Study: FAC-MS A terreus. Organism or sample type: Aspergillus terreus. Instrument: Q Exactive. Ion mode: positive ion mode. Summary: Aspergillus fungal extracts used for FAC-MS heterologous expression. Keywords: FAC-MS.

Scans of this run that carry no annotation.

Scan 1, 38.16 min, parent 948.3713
High (>30%): 368.1395 449.1505 | Mid (10-30%): 435.1351 450.1539 453.1453 503.1973 | Low (<10%): 249.0667 367.1070 369.1429 380.1017 407.1394 419.1399 423.1353 434.1275 448.1667 452.1368 465.1450 521.2076

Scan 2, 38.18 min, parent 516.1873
High (>30%): 173.0964 375.1230 387.1231 403.1185 | Mid (10-30%): 191.1069 393.1337 | Low (<10%): 174.0997 261.0399 343.1324 376.1258 404.1219 413.1028 431.1142 449.1237

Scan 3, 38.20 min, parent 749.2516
High (>30%): 105.0340 249.0661 368.1390 382.1186 | Low (<10%): 120.0811 134.0602 364.1079 369.1426 383.1221

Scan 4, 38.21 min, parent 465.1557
High (>30%): 175.1119 | Mid (10-30%): 173.0963 210.0763 225.0660 307.0966 331.1327 | Low (<10%): 203.0339 275.0703 309.0756

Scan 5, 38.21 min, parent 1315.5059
High (>30%): 368.1390 449.1506 | Mid (10-30%): 435.1350 450.1550 452.1373 453.1454 503.1975 521.2079 | Low (<10%): 249.0662 367.1077 369.1420 380.1026 407.1402 419.1403 425.1509 434.1268 447.1344 448.1669 463.1661 465.1450

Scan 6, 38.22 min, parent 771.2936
High (>30%): 120.0447 239.1180 | Mid (10-30%): 239.0817 368.1393 | Low (<10%): 60.0452 267.1130 346.3315 369.1425

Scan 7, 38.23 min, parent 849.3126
High (>30%): 175.1120 | Mid (10-30%): 307.0967 331.1329 368.1394 | Low (<10%): 176.1153 203.0343 275.0704 393.1333

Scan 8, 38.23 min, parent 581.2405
High (>30%): 368.1392 449.1506 | Mid (10-30%): 450.1549 | Low (<10%): 69.0707 85.0403 158.0603 170.0965 194.0604 208.0760 249.0663 367.1079 369.1426 380.1019 381.0873 394.0949 407.1391 434.1266 435.1342 452.1371 453.1450 503.1964

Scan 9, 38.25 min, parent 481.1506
High (>30%): 173.0964 375.1230 | Mid (10-30%): 387.1231 393.1339 403.1185 | Low (<10%): 155.0858 174.0997 261.0401 331.1332 376.1266 394.1370 413.1024 431.1140

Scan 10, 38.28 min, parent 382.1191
High (>30%): 105.0341 134.0603 249.0662 382.1191 | Mid (10-30%): 364.1082 | Low (<10%): 250.0698 338.1289 368.1397

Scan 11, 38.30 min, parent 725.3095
High (>30%): 368.1393 | Mid (10-30%): 198.1281 249.0663 369.1428 | Low (<10%): 120.0812

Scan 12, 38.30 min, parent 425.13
High (>30%): 175.1121 | Mid (10-30%): 105.0341 307.0968 | Low (<10%): 176.1154 203.0342 275.0705 319.1332 331.1328
